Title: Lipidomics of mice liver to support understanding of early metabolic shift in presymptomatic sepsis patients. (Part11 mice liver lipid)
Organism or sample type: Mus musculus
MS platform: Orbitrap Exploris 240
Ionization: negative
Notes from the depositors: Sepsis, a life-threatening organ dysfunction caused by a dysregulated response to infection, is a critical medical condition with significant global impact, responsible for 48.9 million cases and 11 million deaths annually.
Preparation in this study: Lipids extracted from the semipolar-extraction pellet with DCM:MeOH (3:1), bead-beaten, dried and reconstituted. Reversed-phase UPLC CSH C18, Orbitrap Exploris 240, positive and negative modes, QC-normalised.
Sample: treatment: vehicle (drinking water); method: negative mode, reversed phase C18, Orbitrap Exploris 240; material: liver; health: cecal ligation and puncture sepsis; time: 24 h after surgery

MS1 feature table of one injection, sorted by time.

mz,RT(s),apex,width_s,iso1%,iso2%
221.842,32,4.8e5,3,-,-
257.819,32,4.2e5,2,-,-
207.837,32,4.0e5,2,-,-
255.822,32,3.7e5,2,-,-
205.840,32,3.6e5,2,-,-
259.816,32,1.8e5,2,-,-
215.868,32,1.3e5,4,-,-
209.834,32,1.2e5,3,-,-
223.927,32,8.6e4,2,-,-
223.839,32,8.6e4,2,-,-
494.106,32,8.5e4,2,-,-
217.866,32,7.6e4,3,-,-
492.109,32,7.6e4,2,-,-
214.849,33,2.7e5,2,-,-
219.950,33,1.4e5,3,-,-
267.073,34,1.2e5,3,-,-
378.918,34,3.8e5,3,-,-
248.960,34,3.3e5,3,-,-
310.931,34,3.1e5,5,-,-
394.892,34,2.8e5,3,-,-
294.954,34,2.1e5,5,13,20
316.948,34,1.5e5,3,-,-
530.867,34,1.5e5,3,-,-
264.934,34,1.4e5,3,-,-
332.922,34,1.4e5,3,-,-
592.837,34,1.3e5,5,-,-
362.941,34,1.3e5,5,-,-
243.062,34,1.3e5,3,-,-
446.905,34,1.2e5,3,-,-
462.879,34,1.2e5,3,-,-
546.841,34,1.2e5,3,-,-
614.828,34,1.2e5,3,-,-
630.802,34,1.0e5,3,-,-
598.854,34,9.7e4,3,-,-
478.853,34,9.3e4,4,-,-
676.798,34,9.1e4,4,-,-
744.785,34,8.5e4,4,-,-
514.892,34,8.4e4,3,-,-
682.815,34,8.4e4,3,-,-
698.791,34,7.6e4,3,-,-
226.966,35,3.6e5,5,13,-
326.905,35,1.3e5,4,-,-
524.849,35,1.2e5,7,-,-
660.824,35,1.0e5,5,-,-
410.865,35,9.9e4,4,-,-
608.811,35,8.8e4,5,-,-
562.815,35,8.4e4,3,-,-
540.824,35,8.0e4,5,-,-
456.862,36,1.6e5,7,-,-
424.911,36,1.0e5,16,-,-
272.959,37,1.4e5,11,29,-
654.808,37,9.3e4,6,-,-
230.958,38,1.3e5,4,-,-
328.995,38,9.4e4,3,-,-
228.960,38,3.3e5,5,-,-
329.927,38,1.2e5,3,-,-
289.938,38,1.0e5,25,-,-
342.992,39,1.7e5,3,-,-
375.932,39,1.3e5,3,-,-
365.903,39,1.1e5,3,-,-
253.015,39,8.0e4,3,-,-
225.008,39,7.8e4,4,-,-
299.934,39,1.5e5,3,-,-
254.956,39,1.1e5,8,-,-
289.906,39,1.1e5,4,-,-
330.992,39,9.8e4,3,-,-
301.931,39,7.8e4,3,-,-
215.868,40,1.0e5,7,-,-
533.312,41,1.4e5,5,40,-
323.969,42,3.1e5,4,-,-
403.946,42,2.2e5,3,-,-
325.967,42,1.7e5,5,-,-
304.958,42,1.1e5,3,-,-
405.942,42,9.8e4,3,-,-
413.974,42,8.3e4,3,-,-
267.002,43,1.7e5,3,-,-
203.065,43,7.6e4,3,-,-
420.250,44,4.0e5,3,-,-
297.047,44,2.9e5,5,-,-
374.245,44,2.7e5,3,-,-
486.881,44,1.5e5,20,-,-
538.062,44,1.0e5,5,-,-
554.869,44,9.7e4,23,-,-
203.087,45,5.0e5,4,-,-
240.058,45,4.9e5,3,-,-
423.935,45,4.9e5,4,38,52
371.041,45,4.7e5,5,30,-
433.964,45,4.6e5,4,31,-
241.056,45,4.5e5,3,-,-
225.008,45,3.9e5,3,-,-
297.107,45,3.6e5,3,-,-
434.872,45,3.4e5,26,-,-
502.859,45,3.2e5,24,-,-
570.846,45,2.5e5,26,-,-
384.949,45,2.1e5,2,-,-
338.984,45,2.1e5,4,-,-
203.074,45,2.0e5,4,-,-
529.166,45,1.9e5,4,-,-
201.071,45,1.8e5,3,-,-
381.986,45,1.8e5,4,-,-
400.944,45,1.8e5,3,-,-
353.013,45,1.8e5,4,-,-
576.038,45,1.7e5,3,-,-
447.058,45,1.7e5,4,-,-
576.802,45,1.4e5,5,-,-
574.039,45,1.3e5,3,-,-
378.857,45,1.3e5,20,-,-
278.908,45,1.2e5,16,-,-
446.845,45,1.2e5,16,-,-
397.945,45,1.2e5,3,-,-
234.761,45,1.1e5,18,-,-
440.828,45,1.1e5,6,-,-
359.022,45,1.0e5,5,-,-
548.852,45,1.0e5,5,-,-
586.820,45,1.0e5,16,-,-
305.917,45,9.7e4,82,-,-
394.946,45,9.5e4,4,-,-
227.495,45,9.4e4,4,-,-
530.042,45,3.4e5,3,-,-
339.056,45,2.3e5,3,-,-
371.957,45,2.3e5,5,-,-
398.038,45,1.9e5,5,-,-
370.044,45,1.9e5,4,-,-
456.991,45,1.8e5,3,-,-
297.153,45,1.3e5,7,-,-
648.791,45,9.9e4,5,-,-
367.987,45,9.7e4,3,-,-
510.990,45,9.4e4,3,-,-
357.958,45,9.3e4,4,-,-
388.928,45,8.9e4,5,-,-
768.791,45,7.7e4,7,-,-
316.887,45,7.6e4,7,-,-
588.820,45,7.4e4,7,-,-
431.027,46,3.7e5,3,37,-
396.959,46,3.1e5,5,-,-
369.080,46,2.2e5,4,-,-
418.894,46,1.9e5,25,-,-
328.956,46,1.7e5,5,-,-
632.817,46,1.7e5,22,-,-
377.947,46,1.5e5,5,-,-
368.006,46,1.4e5,5,-,-
564.829,46,1.3e5,20,-,-
345.000,46,1.2e5,4,-,-
356.923,46,1.2e5,24,-,-
290.934,46,9.8e4,28,-,-
508.815,46,8.4e4,16,-,-
560.821,46,8.1e4,21,-,-
706.759,46,7.4e4,7,-,-
423.016,47,2.5e5,5,-,-
367.918,47,1.6e5,6,-,-
386.931,47,1.4e5,5,-,-
700.804,47,1.0e5,26,-,-
321.904,47,1.3e5,83,-,-
230.766,47,8.2e4,14,-,-
409.930,49,2.0e5,4,27,70
451.016,49,1.8e5,3,-,-
549.090,49,1.4e5,3,-,-
419.958,49,1.3e5,3,-,-
415.086,49,1.3e5,3,-,-
232.764,49,1.2e5,13,-,-
325.996,51,1.4e5,3,-,-
461.001,51,1.3e5,3,-,-
327.993,51,8.6e4,3,-,-
414.995,51,7.9e4,5,-,-
459.040,51,2.7e5,7,38,21
619.289,52,8.2e4,3,38,-
299.026,52,7.6e4,4,-,-
680.075,53,2.7e5,3,-,-
479.030,53,2.6e5,3,35,-
473.054,53,2.5e5,3,23,-
313.078,53,1.9e5,3,-,-
396.001,53,1.9e5,3,-,-
497.034,53,1.9e5,3,31,-
441.937,53,1.6e5,3,-,-
470.978,53,1.5e5,3,-,-
445.059,53,1.4e5,3,-,-
497.954,53,1.4e5,3,-,-
460.949,53,1.4e5,3,38,-
445.977,53,1.3e5,3,-,-
401.052,53,1.3e5,3,-,-
442.025,53,1.3e5,3,-,-
403.048,53,1.2e5,3,-,-
297.047,53,1.2e5,5,-,-
451.967,53,1.1e5,3,-,-
421.226,53,9.1e4,3,-,-
204.957,53,8.4e4,15,-,-
507.983,53,7.5e4,2,-,-
499.952,53,7.4e4,3,-,-
388.155,53,4.2e5,3,27,-
586.315,53,7.6e4,4,-,-
423.927,55,2.6e5,3,23,72
443.985,55,1.9e5,3,-,-
210.012,55,1.0e5,2,-,-
465.014,55,8.0e4,3,-,-
207.837,56,1.1e5,16,-,-
562.315,57,2.4e5,4,29,-
205.840,57,1.2e5,14,-,-
438.943,57,1.1e5,3,-,-
441.937,57,8.0e4,4,-,-
225.025,58,9.2e4,5,-,-
401.052,58,8.1e4,5,-,-
255.822,59,8.6e4,15,-,-
680.318,59,5.0e5,3,37,-
810.275,59,3.1e5,3,36,-
602.301,59,1.8e5,3,36,-
748.305,59,1.5e5,3,32,-
664.292,59,1.5e5,3,44,-
872.245,59,1.4e5,3,34,-
501.099,59,1.3e5,4,23,-
552.309,59,1.1e5,4,40,-
940.234,59,1.1e5,4,-,-
728.300,59,8.5e4,4,-,-
212.911,59,8.2e4,34,-,-
878.262,59,7.7e4,4,-,-
533.059,60,1.1e5,5,-,-
313.079,60,2.2e5,4,-,-
489.050,61,4.7e5,4,34,19
257.819,61,8.1e4,17,-,-
246.965,61,8.0e4,12,-,-
257.955,61,7.4e4,31,-,-
654.236,62,5.0e5,3,29,-
592.266,62,4.4e5,3,38,-
656.318,62,2.3e5,3,-,-
722.223,62,2.2e5,3,37,-
293.212,62,2.2e5,5,-,-
640.247,62,1.9e5,3,-,-
660.253,62,1.1e5,3,-,-
784.194,62,1.1e5,3,-,-
786.275,62,1.1e5,5,-,-
211.949,62,1.0e5,8,-,-
852.181,62,9.3e4,3,-,-
718.288,62,2.5e5,4,37,-
295.228,62,2.3e5,5,24,-
513.939,62,9.7e4,3,-,-
582.237,62,8.2e4,3,-,-
578.302,62,8.1e4,5,-,-
389.076,63,3.6e5,3,-,-
435.081,63,2.2e5,3,-,-
494.245,63,2.1e5,11,25,-
538.315,63,1.8e5,5,33,-
762.275,64,4.8e5,3,32,-
582.002,64,4.4e5,3,42,-
571.973,64,4.4e5,3,42,52
203.087,64,3.8e5,4,-,-
504.309,64,3.2e5,3,-,-
616.292,64,2.3e5,3,-,-
475.071,64,2.2e5,4,-,-
824.247,64,1.9e5,4,-,-
201.071,64,1.7e5,4,-,-
830.263,64,1.6e5,3,32,-
470.020,64,1.5e5,3,-,-
678.310,64,1.4e5,3,-,-
203.074,64,1.2e5,5,-,-
700.246,64,1.1e5,4,-,-
752.247,64,1.1e5,3,-,-
595.095,64,1.0e5,3,-,-
546.076,64,8.9e4,3,-,-
768.292,64,8.6e4,3,-,-
954.204,64,8.1e4,4,-,-
778.249,64,8.1e4,4,-,-
465.247,64,7.8e4,11,-,-
554.302,64,2.8e5,3,31,28
828.112,64,2.8e5,3,76,-
547.073,64,2.2e5,4,40,-
700.304,64,2.1e5,3,22,-
477.068,64,2.1e5,3,-,-
571.053,64,1.9e5,3,-,-
507.939,64,1.9e5,5,34,45
306.937,64,1.8e5,12,-,-
519.078,64,1.8e5,3,-,-
892.233,64,1.8e5,4,30,-
530.024,64,1.4e5,3,-,-
519.996,64,1.3e5,4,-,-
680.300,64,1.3e5,3,-,-
622.288,64,1.2e5,4,-,-
517.967,64,1.2e5,3,-,-
845.164,64,1.0e5,3,-,-
319.227,64,9.6e4,5,-,-
544.997,64,9.5e4,3,-,-
648.291,64,9.3e4,3,-,-
609.038,64,8.7e4,4,-,-
810.259,64,8.7e4,3,-,-
581.321,64,7.8e4,3,-,-
227.493,64,7.6e4,9,-,-
630.236,65,2.6e5,3,30,-
221.155,65,1.9e5,3,-,-
568.266,65,1.6e5,3,-,-
698.222,65,1.3e5,3,-,-
515.957,65,1.2e5,3,-,-
960.219,65,8.6e4,3,-,-
535.020,66,2.4e5,5,25,-
450.262,66,1.1e5,3,-,-
526.293,67,2.0e5,3,28,-
606.236,67,1.3e5,3,32,-
544.265,67,1.2e5,3,-,-
674.223,67,7.7e4,3,-,-
533.059,68,1.2e5,4,40,32
609.038,70,1.5e5,3,45,-
590.346,70,1.7e5,4,37,-
232.764,72,9.1e4,11,-,-
507.975,75,2.1e5,3,38,44
497.946,75,9.3e4,3,31,72
283.031,75,8.9e4,4,-,-
473.282,77,1.5e5,4,36,-
257.819,77,9.2e4,18,-,-
219.845,78,3.4e5,21,-,-
568.352,79,9.2e4,3,-,-
489.259,79,8.7e4,3,-,-
228.960,80,2.7e5,31,-,-
499.072,80,1.5e5,3,30,-
696.303,80,1.0e5,3,-,-
346.018,80,3.4e5,7,-,-
480.309,80,3.3e5,3,28,-
738.275,80,3.3e5,5,39,-
297.047,80,3.2e5,5,22,13
521.991,80,2.8e5,5,34,55
204.974,80,2.5e5,26,-,-
373.045,80,2.3e5,3,-,-
530.302,80,2.3e5,3,22,36
592.292,80,2.2e5,3,32,-
676.305,80,2.2e5,3,34,-
254.957,80,2.1e5,19,-,-
579.063,80,1.9e5,3,-,-
563.069,80,1.8e5,3,29,-
532.019,80,1.7e5,5,37,-
1035.663,80,1.5e5,3,-,-
656.299,80,1.5e5,3,-,-
800.246,80,1.4e5,3,28,-
271.007,80,1.3e5,9,-,-
654.311,80,1.1e5,3,-,-
551.983,80,1.0e5,3,-,-
754.247,80,9.9e4,3,-,-
728.246,80,9.7e4,3,-,-
208.977,80,9.5e4,5,-,-
624.292,80,9.2e4,3,-,-
868.233,80,9.1e4,4,43,-
562.012,80,9.1e4,3,-,-
598.289,80,9.1e4,4,-,-
229.874,80,9.0e4,27,-,-
557.321,80,8.6e4,4,-,-
426.031,80,8.5e4,3,-,-
436.059,80,7.7e4,3,-,-
341.049,81,4.9e5,66,16,-
252.997,81,1.7e5,11,-,-
806.263,81,1.5e5,5,43,-
274.960,81,8.8e4,9,-,-
676.245,81,8.3e4,3,-,-
511.962,82,9.7e4,6,35,-
225.008,82,8.0e4,4,-,-
493.133,83,1.1e5,3,-,-
581.957,83,1.1e5,3,-,-
447.064,83,9.7e4,5,-,-
582.235,84,4.0e5,3,30,-
520.266,84,3.6e5,3,23,-
549.090,84,3.6e5,4,54,108
620.094,84,2.1e5,4,-,-
568.247,84,2.1e5,4,-,-
650.223,84,2.1e5,4,-,-
203.074,84,1.1e5,5,-,-
641.377,84,8.8e4,4,-,-
572.384,84,8.6e4,4,-,-
588.253,84,8.1e4,4,-,-
718.210,84,8.1e4,4,-,-
663.996,84,7.6e4,4,-,-
645.992,85,5.0e5,4,38,58
645.072,85,4.4e5,5,46,31
373.045,85,4.0e5,3,23,-
1014.125,85,3.7e5,3,74,41
497.093,85,3.7e5,3,41,65
203.087,85,3.6e5,3,-,-
593.097,85,3.3e5,4,48,20
1012.126,85,3.2e5,3,72,-
608.987,85,2.8e5,4,37,60
656.020,85,2.7e5,3,55,41
224.027,85,2.3e5,3,-,-
240.059,85,2.1e5,3,-,-
619.017,85,1.9e5,4,48,-
590.065,85,1.8e5,4,34,47
583.985,85,1.8e5,3,-,-
733.047,85,1.8e5,3,-,-
594.014,85,1.7e5,4,-,-
225.025,85,1.7e5,4,-,-
544.039,85,1.7e5,3,-,-
201.071,85,1.7e5,3,-,-
241.057,85,1.5e5,3,-,-
669.115,85,1.1e5,3,-,-
634.334,85,1.1e5,4,-,-
674.025,85,1.1e5,3,-,-
703.348,85,1.1e5,4,-,-
545.039,85,1.1e5,3,-,-
616.095,85,1.0e5,3,-,-
553.085,85,9.8e4,3,-,-
635.000,85,8.8e4,3,-,-
592.101,85,8.6e4,3,-,-
591.137,85,7.7e4,4,-,-
787.319,85,7.7e4,3,73,-
666.189,85,7.6e4,3,-,-
567.056,85,7.4e4,3,-,-
623.955,86,2.0e5,4,45,-
621.957,86,1.5e5,4,-,-
